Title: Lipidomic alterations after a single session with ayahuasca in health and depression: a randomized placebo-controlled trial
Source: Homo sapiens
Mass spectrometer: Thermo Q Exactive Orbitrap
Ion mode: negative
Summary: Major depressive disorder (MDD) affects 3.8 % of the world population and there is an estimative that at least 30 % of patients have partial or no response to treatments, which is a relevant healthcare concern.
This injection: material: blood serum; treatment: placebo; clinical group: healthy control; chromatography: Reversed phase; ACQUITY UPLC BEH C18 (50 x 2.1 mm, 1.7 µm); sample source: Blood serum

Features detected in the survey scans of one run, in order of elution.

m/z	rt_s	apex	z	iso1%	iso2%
255.9490	630	3.8e5	-	-	-
217.1083	630	2.6e5	-	-	-
537.0166	630	2.5e5	-	-	-
598.9383	630	2.4e5	-	-	-
141.0243	630	2.2e5	-	-	-
441.0186	630	1.9e5	-	-	-
663.6297	631	3.8e5	-	-	-
598.3512	631	3.7e5	-	-	-
304.9644	631	2.9e5	-	-	-
418.9549	631	2.7e5	-	-	-
253.2175	631	2.5e5	-	-	-
124.8478	631	2.0e5	-	-	-
256.9461	632	4.7e5	-	-	-
635.3249	632	4.4e5	-	-	-
494.8993	632	4.4e5	-	-	-
306.0267	632	3.3e5	-	-	-
471.2815	632	3.3e5	-	-	-
435.8611	632	2.8e5	-	-	-
300.2626	632	2.4e5	-	-	-
537.6826	632	2.0e5	-	-	-
217.0137	632	4.5e5	-	-	-
526.3312	632	4.0e5	-	-	-
301.0108	632	3.3e5	-	-	-
510.9185	632	3.2e5	-	-	-
561.4525	633	4.1e5	-	-	-
144.0454	633	3.3e5	-	-	-
512.8561	633	2.0e5	-	-	-
314.9159	634	4.3e5	-	-	-
412.9505	634	4.2e5	-	-	-
290.8836	634	4.2e5	-	-	-
375.8944	634	3.5e5	-	-	-
557.3003	634	3.4e5	-	-	-
464.0160	634	3.0e5	-	-	-
257.1399	634	2.9e5	-	-	-
469.0294	634	2.6e5	-	-	-
461.2401	634	2.1e5	-	-	-
568.3532	635	4.8e5	-	-	-
490.8735	635	4.7e5	-	-	-
328.9591	635	3.7e5	-	-	-
315.9275	635	3.5e5	-	-	-
707.6561	635	3.4e5	-	-	-
401.2184	635	3.4e5	-	-	-
421.2037	635	3.1e5	-	-	-
556.8573	635	3.0e5	-	-	-
332.8842	635	3.0e5	-	-	-
168.0197	635	2.7e5	-	-	-
373.0105	635	2.4e5	-	-	-
361.1873	635	2.4e5	-	-	-
743.3358	635	4.6e5	-	-	-
724.2880	635	4.6e5	-	-	-
621.4739	635	4.4e5	-	-	-
657.3170	635	3.0e5	-	-	-
216.0045	635	2.7e5	-	-	-
378.9852	635	2.6e5	-	-	-
592.9216	635	2.6e5	-	-	-
561.3264	635	2.6e5	-	-	-
217.0882	635	2.4e5	-	-	-
141.0618	635	2.4e5	-	-	-
452.4562	635	2.4e5	-	-	-
151.0400	635	2.1e5	-	-	-
449.0978	635	1.7e5	-	-	-
237.9929	636	4.5e5	-	-	-
711.3047	636	4.5e5	-	-	-
408.8701	636	4.4e5	-	-	-
442.9801	636	3.7e5	-	-	-
389.0767	636	3.0e5	-	-	-
252.9788	636	2.3e5	-	-	-
209.9342	636	2.3e5	-	-	-
500.9169	636	2.3e5	-	-	-
126.9872	636	1.9e5	-	-	-
545.4580	637	3.9e5	-	-	-
209.0044	637	3.6e5	-	-	-
507.4785	637	3.1e5	-	-	-
469.3116	637	2.8e5	-	-	-
487.2903	637	2.2e5	-	-	-
141.0111	637	4.4e5	-	-	-
675.5213	637	4.1e5	-	-	-
396.9831	637	3.9e5	-	-	-
563.2760	637	3.5e5	-	-	-
492.9626	637	3.3e5	-	-	-
621.2081	637	3.1e5	-	-	-
869.6761	637	2.3e5	-	-	-
713.3024	638	3.2e5	-	-	-
235.9536	638	2.8e5	-	-	-
156.9985	638	2.2e5	-	-	-
483.0019	638	2.1e5	-	-	-
301.1297	638	1.9e5	-	-	-
174.9926	638	1.9e5	-	-	-
336.9520	639	3.7e5	-	-	-
689.3101	639	2.9e5	-	-	-
183.0331	639	2.8e5	-	-	-
484.3132	639	2.7e5	-	-	-
360.9769	640	4.8e5	-	-	-
465.3422	640	4.6e5	-	-	-
574.9655	640	4.5e5	-	-	-
567.3787	640	4.0e5	-	-	-
608.4540	640	3.9e5	-	-	-
572.8769	640	3.5e5	-	-	-
485.3079	640	3.5e5	-	-	-
761.7023	640	2.9e5	-	-	-
801.3013	640	2.8e5	-	-	-
418.9548	640	2.4e5	-	-	-
644.5584	640	2.1e5	-	-	-
224.9930	640	2.1e5	-	-	-
581.4345	641	4.6e5	-	-	-
769.3672	641	3.4e5	-	-	-
224.0234	641	3.0e5	-	-	-
334.9931	641	2.9e5	-	-	-
703.6609	641	2.8e5	-	-	-
434.9526	641	1.9e5	-	-	-
155.9470	642	4.7e5	-	-	-
667.3172	642	4.2e5	-	-	-
285.0264	642	3.3e5	-	-	-
531.2833	642	3.2e5	-	-	-
802.2651	642	2.8e5	-	-	-
813.3364	642	2.7e5	-	-	-
715.3951	642	2.6e5	-	-	-
239.1286	642	2.4e5	-	-	-
140.9725	642	2.4e5	-	-	-
141.0112	642	4.7e5	-	-	-
356.9751	642	4.6e5	-	-	-
549.5257	642	3.5e5	-	-	-
751.3061	642	2.9e5	-	-	-
216.9179	642	2.6e5	-	-	-
301.0779	642	1.9e5	-	-	-
325.3112	643	2.5e5	-	-	-
304.9645	643	2.4e5	-	-	-
291.0078	644	4.1e5	-	-	-
355.0108	644	4.0e5	-	-	-
300.0809	644	3.4e5	-	-	-
196.9944	644	3.1e5	-	-	-
375.2938	644	2.9e5	-	-	-
440.9495	644	2.7e5	-	-	-
478.9858	644	2.6e5	-	-	-
438.9671	644	2.4e5	-	-	-
264.1608	644	1.9e5	-	-	-
705.6767	644	3.8e5	1	54	-
428.9154	644	3.8e5	-	-	-
353.9295	644	3.7e5	-	-	-
245.1032	644	2.4e5	-	-	-
314.8735	644	2.2e5	-	-	-
330.9473	644	2.0e5	-	-	-
375.2389	644	1.7e5	-	-	-
616.2708	645	2.9e5	-	-	-
227.1655	645	2.1e5	-	-	-
448.9971	646	4.1e5	-	-	-
653.4920	646	3.9e5	-	-	-
478.9341	646	3.9e5	-	-	-
168.0197	646	2.7e5	-	-	-
416.9421	646	2.5e5	-	-	-
897.3479	646	2.3e5	-	-	-
412.9803	646	2.0e5	-	-	-
199.0530	646	1.8e5	-	-	-
228.2051	647	2.4e5	-	-	-
275.9718	647	2.3e5	-	-	-
551.3630	647	4.9e5	-	-	-
749.7029	647	2.9e5	-	-	-
500.9165	647	2.7e5	-	-	-
341.1964	647	2.7e5	-	-	-
651.2465	647	2.6e5	-	-	-
375.1663	647	2.5e5	-	-	-
317.0187	647	2.2e5	-	-	-
203.0296	647	1.8e5	-	-	-
199.1341	647	1.6e5	-	-	-
512.8555	648	2.7e5	-	-	-
661.5264	648	2.6e5	-	-	-
315.1815	648	2.6e5	-	-	-
483.0015	649	2.9e5	-	-	-
372.8865	649	2.8e5	-	-	-
433.2081	649	1.8e5	-	-	-
465.2801	649	3.8e5	-	-	-
323.2206	649	2.8e5	-	-	-
461.2398	649	2.6e5	-	-	-
301.0780	649	2.5e5	-	-	-
627.5209	650	4.4e5	-	-	-
469.0293	650	3.6e5	-	-	-
113.0609	650	3.2e5	-	-	-
362.9820	650	2.8e5	-	-	-
257.0520	650	2.5e5	-	-	-
327.1452	650	1.8e5	-	-	-
623.5744	651	4.1e5	-	-	-
302.9991	651	3.7e5	-	-	-
465.3423	652	3.5e5	-	-	-
739.5115	652	2.2e5	-	-	-
358.9618	652	2.0e5	-	-	-
284.0304	652	3.7e5	-	-	-
509.3577	652	3.7e5	-	-	-
394.9776	652	3.6e5	-	-	-
410.4086	652	2.6e5	-	-	-
373.0108	652	2.2e5	-	-	-
492.9624	653	3.2e5	-	-	-
605.4636	653	2.5e5	-	-	-
287.0447	653	2.4e5	-	-	-
101.0608	653	2.2e5	-	-	-
313.1295	653	2.2e5	-	-	-
275.0264	653	2.0e5	-	-	-
203.9908	653	1.9e5	-	-	-
391.1976	654	2.3e5	-	-	-
150.0018	654	2.1e5	-	-	-
442.9800	654	2.0e5	-	-	-
